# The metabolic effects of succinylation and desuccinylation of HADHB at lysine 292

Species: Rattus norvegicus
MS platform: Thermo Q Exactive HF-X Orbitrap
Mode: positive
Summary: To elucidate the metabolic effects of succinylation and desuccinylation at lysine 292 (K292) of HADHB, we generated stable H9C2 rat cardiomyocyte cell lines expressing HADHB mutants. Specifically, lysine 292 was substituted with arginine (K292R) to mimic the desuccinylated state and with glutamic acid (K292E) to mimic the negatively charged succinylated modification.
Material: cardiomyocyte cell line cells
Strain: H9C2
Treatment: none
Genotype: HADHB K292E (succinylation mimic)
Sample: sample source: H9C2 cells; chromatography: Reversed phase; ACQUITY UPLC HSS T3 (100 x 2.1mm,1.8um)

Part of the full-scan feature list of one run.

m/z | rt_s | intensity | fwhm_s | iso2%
335.278 | 246 | 6.6e5 | 27 | -
548.296 | 247 | 7.1e6 | 6 | -
167.055 | 247 | 2.8e6 | 5 | -
730.720 | 247 | 1.7e6 | 6 | -
208.992 | 247 | 1.6e6 | 9 | -
209.992 | 247 | 1.4e6 | 5 | -
880.874 | 247 | 1.2e6 | 6 | -
193.973 | 247 | 1.0e6 | 3 | -
120.966 | 247 | 8.9e5 | 106 | -
149.096 | 247 | 7.3e5 | 130 | -
102.533 | 247 | 7.2e5 | 26 | -
537.166 | 247 | 6.8e5 | 9 | -
98.981 | 247 | 6.1e5 | 7 | -
149.045 | 248 | 4.9e6 | 4 | -
933.404 | 248 | 3.1e6 | 6 | -
835.255 | 248 | 2.5e6 | 6 | -
242.058 | 248 | 1.8e6 | 6 | -
192.051 | 248 | 1.6e6 | 4 | -
191.055 | 248 | 1.5e6 | 6 | -
177.012 | 248 | 1.2e6 | 7 | -
191.071 | 248 | 1.2e6 | 4 | -
154.042 | 248 | 9.3e5 | 4 | -
419.316 | 248 | 7.7e5 | 33 | -
112.051 | 248 | 7.4e5 | 26 | -
121.065 | 248 | 6.7e5 | 5 | -
197.118 | 249 | 4.1e6 | 6 | -
179.107 | 249 | 1.3e6 | 11 | -
714.475 | 249 | 7.9e5 | 10 | -
333.147 | 249 | 5.1e6 | 4 | -
793.448 | 249 | 2.2e6 | 9 | -
95.050 | 249 | 5.8e5 | 12 | -
313.162 | 250 | 2.7e6 | 6 | -
89.060 | 250 | 2.5e6 | 32 | -
178.103 | 250 | 1.9e6 | 4 | -
352.211 | 250 | 1.3e6 | 10 | -
255.159 | 250 | 8.6e5 | 17 | -
268.044 | 250 | 7.6e5 | 5 | -
274.165 | 251 | 9.5e5 | 6 | -
264.047 | 252 | 3.1e6 | 6 | -
562.801 | 252 | 2.3e6 | 7 | -
488.153 | 252 | 2.2e6 | 5 | -
248.076 | 252 | 2.0e6 | 7 | -
659.899 | 252 | 2.0e6 | 4 | -
266.048 | 252 | 2.0e6 | 7 | -
562.550 | 252 | 1.9e6 | 7 | -
140.068 | 252 | 1.4e6 | 25 | -
262.237 | 252 | 1.3e6 | 6 | -
172.039 | 252 | 1.1e6 | 5 | -
93.070 | 252 | 7.9e5 | 17 | -
110.065 | 252 | 2.1e6 | 7 | -
186.118 | 252 | 1.7e6 | 18 | -
889.901 | 252 | 1.6e6 | 3 | -
128.076 | 252 | 1.1e6 | 6 | -
166.032 | 252 | 7.9e5 | 3 | -
456.128 | 253 | 2.7e6 | 7 | -
216.196 | 253 | 1.8e6 | 7 | -
714.722 | 253 | 1.4e6 | 10 | -
363.228 | 253 | 1.1e6 | 5 | -
234.207 | 253 | 1.1e6 | 5 | -
201.089 | 253 | 1.0e6 | 23 | -
933.405 | 254 | 2.9e6 | 4 | -
192.102 | 254 | 2.5e6 | 5 | -
714.814 | 254 | 1.3e6 | 10 | -
198.186 | 254 | 6.1e5 | 5 | -
279.121 | 254 | 6.0e5 | 6 | -
164.137 | 255 | 4.6e6 | 17 | -
881.660 | 255 | 2.6e6 | 5 | -
163.075 | 255 | 5.9e5 | 6 | -
171.076 | 255 | 5.8e5 | 7 | -
834.569 | 255 | 1.6e6 | 9 | -
177.112 | 255 | 1.3e6 | 7 | -
931.633 | 255 | 1.2e6 | 7 | -
83.086 | 255 | 6.5e5 | 11 | -
172.956 | 255 | 5.9e5 | 22 | -
126.022 | 255 | 5.9e5 | 17 | -
171.138 | 255 | 5.7e5 | 6 | -
290.143 | 256 | 2.6e6 | 5 | -
238.090 | 256 | 2.0e6 | 5 | -
278.989 | 256 | 2.0e6 | 5 | -
304.158 | 256 | 1.4e6 | 5 | -
199.095 | 256 | 1.1e6 | 9 | -
835.205 | 257 | 2.1e6 | 11 | -
119.049 | 257 | 1.5e6 | 5 | -
183.138 | 258 | 8.9e5 | 50 | -
703.572 | 258 | 5.8e5 | 11 | -
215.126 | 258 | 5.6e5 | 10 | -
557.987 | 258 | 9.3e5 | 3 | -
274.092 | 258 | 6.1e5 | 12 | -
431.133 | 258 | 6.0e5 | 4 | -
213.148 | 258 | 5.7e5 | 5 | -
223.132 | 258 | 5.5e5 | 6 | -
225.042 | 259 | 1.8e6 | 5 | -
163.112 | 259 | 9.4e5 | 15 | -
88.113 | 259 | 5.3e5 | 11 | -
659.827 | 260 | 9.1e5 | 9 | -
328.011 | 260 | 5.3e5 | 6 | -
172.169 | 260 | 5.1e5 | 4 | -
244.155 | 260 | 4.1e5 | 4 | -
150.091 | 261 | 1.8e6 | 6 | -
659.899 | 261 | 1.1e6 | 7 | -
257.136 | 261 | 8.7e5 | 6 | -
305.222 | 261 | 7.3e5 | 5 | -
85.065 | 261 | 6.3e5 | 6 | -
209.038 | 261 | 1.7e6 | 4 | -
835.314 | 261 | 1.6e6 | 4 | -
659.744 | 261 | 1.2e6 | 14 | -
133.101 | 261 | 5.0e5 | 7 | -
637.365 | 262 | 9.1e5 | 3 | -
329.157 | 262 | 7.4e5 | 8 | -
89.009 | 262 | 5.7e5 | 6 | -
216.160 | 263 | 3.6e6 | 5 | -
524.176 | 263 | 1.3e6 | 4 | -
262.164 | 263 | 7.5e5 | 9 | -
186.149 | 263 | 7.0e5 | 16 | -
198.148 | 264 | 3.5e6 | 4 | -
218.121 | 264 | 1.4e6 | 5 | -
170.154 | 264 | 1.2e6 | 5 | -
448.211 | 264 | 1.0e6 | 10 | -
238.142 | 264 | 8.1e5 | 4 | -
260.164 | 264 | 1.2e6 | 7 | -
177.127 | 264 | 8.2e5 | 11 | -
137.530 | 264 | 6.8e5 | 12 | -
188.128 | 264 | 5.0e5 | 5 | -
129.128 | 265 | 2.1e6 | 31 | -
358.141 | 265 | 1.0e6 | 8 | -
340.158 | 265 | 8.9e5 | 3 | -
684.198 | 265 | 7.6e5 | 5 | -
229.143 | 265 | 7.2e5 | 22 | -
589.301 | 266 | 1.4e6 | 4 | -
103.059 | 266 | 7.0e5 | 21 | -
75.058 | 266 | 6.2e5 | 17 | -
195.005 | 266 | 5.5e5 | 6 | -
112.076 | 266 | 5.4e5 | 5 | -
217.180 | 266 | 4.8e5 | 4 | -
169.086 | 267 | 8.0e5 | 7 | -
213.983 | 267 | 6.6e5 | 26 | -
99.532 | 267 | 6.4e5 | 5 | -
83.050 | 267 | 5.3e5 | 7 | -
183.079 | 267 | 5.5e6 | 6 | -
198.005 | 267 | 2.4e6 | 6 | -
256.264 | 267 | 6.2e5 | 7 | -
171.076 | 267 | 5.9e5 | 5 | -
933.346 | 268 | 2.6e6 | 10 | -
604.219 | 268 | 7.7e5 | 4 | -
309.227 | 269 | 8.4e5 | 5 | -
222.112 | 269 | 7.2e5 | 53 | -
201.088 | 269 | 7.2e5 | 11 | -
933.820 | 270 | 1.2e6 | 8 | -
210.021 | 270 | 1.2e6 | 5 | -
307.510 | 270 | 5.9e5 | 6 | -
163.075 | 270 | 1.8e6 | 6 | -
202.181 | 270 | 1.6e6 | 5 | -
933.223 | 270 | 1.5e6 | 6 | -
80.948 | 270 | 6.0e5 | 24 | -
131.086 | 271 | 1.4e6 | 8 | -
85.029 | 271 | 7.8e5 | 45 | -
95.069 | 271 | 6.7e5 | 55 | -
526.223 | 271 | 6.7e5 | 4 | -
173.133 | 272 | 4.5e6 | 8 | -
291.236 | 272 | 2.5e6 | 6 | -
882.432 | 272 | 2.1e6 | 7 | -
187.065 | 272 | 1.6e6 | 10 | -
520.126 | 272 | 1.4e6 | 4 | -
81.053 | 272 | 7.5e5 | 87 | -
152.995 | 272 | 6.7e5 | 7 | -
239.164 | 272 | 6.3e5 | 5 | -
210.010 | 272 | 5.0e5 | 7 | -
165.091 | 272 | 4.8e5 | 8 | -
144.138 | 273 | 3.8e6 | 4 | -
190.160 | 273 | 3.6e6 | 8 | -
932.458 | 273 | 1.6e6 | 6 | -
556.145 | 273 | 1.5e6 | 4 | -
83.055 | 273 | 1.1e6 | 29 | -
239.127 | 273 | 8.9e5 | 5 | -
75.058 | 273 | 5.8e5 | 7 | -
149.036 | 273 | 1.2e6 | 3 | -
165.012 | 273 | 1.2e6 | 4 | -
117.070 | 273 | 8.6e5 | 8 | -
199.133 | 273 | 5.7e5 | 4 | -
171.150 | 274 | 3.9e6 | 10 | -
157.025 | 274 | 3.7e6 | 5 | -
133.101 | 274 | 7.5e5 | 8 | -
684.198 | 274 | 7.4e5 | 5 | -
221.115 | 274 | 6.3e5 | 6 | -
251.165 | 275 | 1.1e6 | 25 | -
225.042 | 275 | 9.0e5 | 5 | -
211.170 | 275 | 7.3e5 | 3 | -
391.285 | 275 | 5.4e5 | 14 | -
163.125 | 275 | 4.7e5 | 6 | -
95.050 | 276 | 1.5e6 | 6 | -
243.157 | 276 | 9.2e5 | 4 | -
156.138 | 276 | 6.8e5 | 4 | -
171.138 | 276 | 6.3e5 | 5 | -
172.170 | 277 | 9.4e5 | 14 | -
233.116 | 277 | 8.2e5 | 23 | -
93.070 | 277 | 5.7e5 | 5 | -
228.159 | 278 | 1.7e6 | 5 | -
153.041 | 278 | 6.6e5 | 16 | -
324.180 | 278 | 6.4e5 | 8 | -
620.933 | 278 | 6.2e5 | 19 | -
234.957 | 278 | 6.0e5 | 8 | -
115.965 | 278 | 5.5e5 | 9 | -
173.086 | 279 | 2.0e6 | 6 | -
934.217 | 279 | 1.6e6 | 5 | -
722.887 | 279 | 1.2e6 | 5 | -
180.045 | 279 | 1.2e6 | 121 | -
367.236 | 279 | 1.2e6 | 6 | -
209.118 | 279 | 1.1e6 | 9 | -
253.143 | 279 | 6.9e5 | 6 | -
163.112 | 279 | 5.7e5 | 7 | -
835.941 | 279 | 6.8e5 | 4 | -
133.530 | 280 | 6.3e5 | 9 | -
881.605 | 281 | 3.9e6 | 5 | -
149.096 | 281 | 7.4e5 | 9 | -
106.066 | 281 | 6.0e5 | 16 | -
318.173 | 281 | 5.0e5 | 3 | -
304.157 | 282 | 6.3e6 | 5 | -
182.032 | 282 | 1.0e6 | 57 | -
113.096 | 282 | 5.5e5 | 10 | -
198.004 | 282 | 5.5e5 | 7 | -
196.017 | 282 | 1.3e6 | 210 | -
239.163 | 282 | 8.2e5 | 10 | -
216.160 | 282 | 6.2e5 | 5 | -
221.115 | 282 | 4.7e5 | 5 | -
335.107 | 283 | 6.5e6 | 5 | -
160.043 | 283 | 6.1e6 | 5 | -
176.070 | 283 | 3.7e6 | 6 | -
114.038 | 283 | 8.0e5 | 3 | -
882.716 | 284 | 1.5e6 | 7 | -
177.127 | 284 | 1.4e6 | 7 | -
154.005 | 284 | 5.5e5 | 11 | -
281.138 | 285 | 1.8e6 | 7 | -
89.009 | 285 | 7.0e5 | 8 | -
419.316 | 285 | 6.5e5 | 3 | -
147.080 | 285 | 7.4e5 | 4 | -
242.175 | 286 | 1.8e6 | 5 | -
169.086 | 286 | 1.1e6 | 10 | -
882.434 | 286 | 1.1e6 | 5 | -
291.242 | 286 | 8.5e5 | 5 | -
186.149 | 286 | 5.9e5 | 8 | -
320.206 | 286 | 5.9e5 | 3 | -
793.540 | 287 | 1.3e6 | 5 | -
269.175 | 287 | 6.8e5 | 14 | -
274.092 | 287 | 5.9e5 | 6 | -
284.971 | 287 | 5.7e5 | 8 | -
221.154 | 287 | 5.6e5 | 8 | -
714.557 | 288 | 9.1e5 | 6 | -
193.123 | 288 | 8.4e5 | 61 | -
218.985 | 288 | 7.2e5 | 43 | -
88.113 | 288 | 6.0e5 | 9 | -
184.170 | 288 | 2.3e6 | 5 | -
149.132 | 288 | 9.1e5 | 5 | -
207.138 | 288 | 7.7e5 | 19 | -
234.957 | 288 | 6.0e5 | 13 | -
186.076 | 288 | 5.3e5 | 7 | -
252.156 | 289 | 2.1e6 | 4 | -
157.122 | 289 | 1.2e6 | 9 | -
253.143 | 289 | 7.0e5 | 5 | -
881.324 | 290 | 1.6e6 | 6 | -
287.048 | 290 | 1.1e6 | 3 | -
144.081 | 290 | 6.7e5 | 18 | -
256.264 | 290 | 6.7e5 | 14 | -
261.126 | 290 | 6.1e5 | 5 | -
206.992 | 290 | 5.3e5 | 7 | -
367.131 | 291 | 3.1e6 | 5 | -
95.050 | 291 | 1.6e6 | 5 | -
835.938 | 291 | 1.2e6 | 5 | -
419.316 | 291 | 7.8e5 | 33 | -
164.042 | 291 | 6.8e5 | 28 | -
102.030 | 291 | 5.4e5 | 8 | -
266.133 | 291 | 1.1e6 | 4 | -
244.190 | 291 | 1.1e6 | 7 | -
80.948 | 291 | 6.3e5 | 17 | -
115.095 | 292 | 8.1e5 | 89 | -
154.012 | 292 | 6.5e5 | 5 | -
225.148 | 292 | 6.1e5 | 13 | -
199.039 | 292 | 6.0e5 | 12 | -
198.004 | 292 | 6.0e5 | 7 | -
113.096 | 292 | 6.0e5 | 9 | -
222.147 | 292 | 6.0e5 | 7 | -
249.148 | 293 | 1.0e6 | 16 | -
121.023 | 293 | 7.1e5 | 5 | -
881.436 | 294 | 3.0e6 | 4 | -
227.165 | 294 | 1.1e6 | 5 | -
85.065 | 294 | 7.2e5 | 28 | -
153.041 | 294 | 6.9e5 | 26 | -
200.165 | 294 | 3.8e6 | 11 | -
232.137 | 294 | 1.8e6 | 7 | -
83.067 | 294 | 1.1e6 | 9 | -
191.143 | 294 | 8.9e5 | 6 | -
93.070 | 294 | 6.7e5 | 11 | -
124.040 | 294 | 6.7e5 | 32 | -
178.123 | 294 | 6.4e5 | 7 | -
188.164 | 295 | 5.0e6 | 4 | -
325.248 | 295 | 5.0e6 | 4 | -
257.222 | 295 | 3.4e6 | 4 | -
198.186 | 295 | 2.6e6 | 4 | -
181.159 | 295 | 1.2e6 | 4 | -
146.980 | 295 | 9.2e5 | 84 | -
612.182 | 295 | 8.8e5 | 62 | -
103.059 | 295 | 7.7e5 | 38 | -
137.530 | 295 | 6.3e5 | 9 | -
102.128 | 295 | 6.1e5 | 20 | -
215.126 | 295 | 5.9e5 | 5 | -
267.159 | 295 | 5.4e5 | 4 | -
209.132 | 296 | 2.3e6 | 7 | -
144.138 | 296 | 1.0e6 | 7 | -
208.155 | 297 | 9.8e5 | 5 | -
102.533 | 297 | 7.4e5 | 10 | -
549.966 | 297 | 6.3e5 | 5 | -
98.981 | 297 | 4.8e5 | 7 | -
139.018 | 297 | 6.3e6 | 232 | -
881.661 | 297 | 2.2e6 | 5 | -
340.158 | 297 | 1.9e6 | 4 | -
121.028 | 297 | 7.1e5 | 40 | -
391.285 | 297 | 6.7e5 | 10 | -
172.170 | 297 | 5.5e5 | 20 | -
237.184 | 298 | 2.0e6 | 6 | -
178.099 | 298 | 1.7e6 | 4 | -
202.216 | 298 | 1.6e6 | 7 | -
611.183 | 298 | 1.3e6 | 104 | -
161.132 | 298 | 6.4e5 | 8 | -
88.113 | 298 | 4.8e5 | 8 | -
290.268 | 299 | 3.7e6 | 7 | -
179.107 | 299 | 8.2e5 | 43 | -
153.993 | 299 | 7.9e5 | 49 | -
211.169 | 299 | 7.4e5 | 15 | -
83.050 | 299 | 6.0e5 | 9 | -
138.055 | 299 | 6.0e5 | 17 | -
171.101 | 299 | 5.8e5 | 7 | -
206.992 | 299 | 5.7e5 | 11 | -
132.077 | 299 | 5.1e5 | 5 | -
159.117 | 300 | 3.4e6 | 4 | -
835.254 | 300 | 2.0e6 | 4 | -
882.320 | 300 | 1.2e6 | 5 | -
217.979 | 300 | 8.0e5 | 13 | -
117.070 | 300 | 6.7e5 | 5 | -
215.164 | 300 | 5.9e5 | 6 | -
85.029 | 300 | 5.7e5 | 14 | -
181.122 | 300 | 2.5e6 | 11 | -
153.128 | 300 | 2.1e6 | 11 | -
262.237 | 300 | 1.4e6 | 7 | -
199.133 | 300 | 1.4e6 | 7 | -
258.170 | 300 | 7.8e5 | 7 | -
171.138 | 300 | 7.7e5 | 42 | -
223.133 | 301 | 6.3e5 | 6 | -
173.087 | 301 | 4.5e5 | 5 | -
334.295 | 302 | 6.0e5 | 5 | -
121.065 | 302 | 5.7e5 | 10 | -
241.104 | 303 | 7.4e6 | 14 | -
219.122 | 303 | 1.8e6 | 12 | -
659.899 | 303 | 1.3e6 | 5 | -
179.143 | 303 | 7.4e5 | 16 | -
335.278 | 303 | 7.1e5 | 34 | -
163.075 | 303 | 4.1e6 | 5 | -
145.065 | 303 | 3.9e6 | 7 | -
236.149 | 303 | 3.9e6 | 11 | -
219.174 | 303 | 1.8e6 | 13 | -
258.206 | 303 | 9.4e5 | 5 | -
120.102 | 303 | 7.7e5 | 39 | -
264.232 | 303 | 7.0e5 | 7 | -
102.059 | 303 | 4.7e5 | 10 | -
167.993 | 304 | 1.3e6 | 5 | -
359.237 | 304 | 1.0e6 | 5 | -
229.144 | 304 | 9.7e5 | 12 | -
183.138 | 304 | 6.0e5 | 4 | -
244.227 | 305 | 8.8e5 | 6 | -
284.972 | 305 | 8.7e5 | 29 | -
75.058 | 305 | 5.7e5 | 20 | -
129.066 | 305 | 5.1e5 | 7 | -
300.289 | 306 | 1.4e6 | 7 | -
207.138 | 306 | 6.8e5 | 14 | -
152.995 | 306 | 5.9e5 | 10 | -
163.112 | 306 | 5.8e5 | 20 | -
102.533 | 306 | 5.4e5 | 8 | -
388.225 | 307 | 2.5e6 | 6 | -
350.159 | 307 | 2.5e6 | 5 | -
269.157 | 307 | 1.5e6 | 4 | -
526.255 | 307 | 1.1e6 | 4 | -
206.136 | 307 | 9.2e5 | 8 | -
307.510 | 307 | 8.0e5 | 54 | -
257.079 | 307 | 5.8e5 | 10 | -
504.131 | 307 | 2.1e6 | 5 | -
404.364 | 307 | 6.0e5 | 4 | -
149.096 | 307 | 5.7e5 | 6 | -
620.933 | 307 | 5.1e5 | 11 | -
234.957 | 307 | 5.1e5 | 8 | -
221.154 | 308 | 7.2e6 | 5 | -
88.113 | 308 | 6.6e5 | 8 | -
169.086 | 308 | 5.8e5 | 20 | -
186.119 | 308 | 5.5e5 | 10 | -
298.163 | 310 | 9.0e5 | 4 | -
731.609 | 310 | 8.0e5 | 6 | -
217.979 | 310 | 7.4e5 | 5 | -
128.107 | 310 | 6.5e5 | 8 | -
161.096 | 310 | 5.2e5 | 7 | -
191.143 | 310 | 1.8e6 | 5 | -
255.158 | 310 | 1.4e6 | 10 | -
277.141 | 310 | 1.2e6 | 4 | -
111.044 | 310 | 8.7e5 | 33 | -
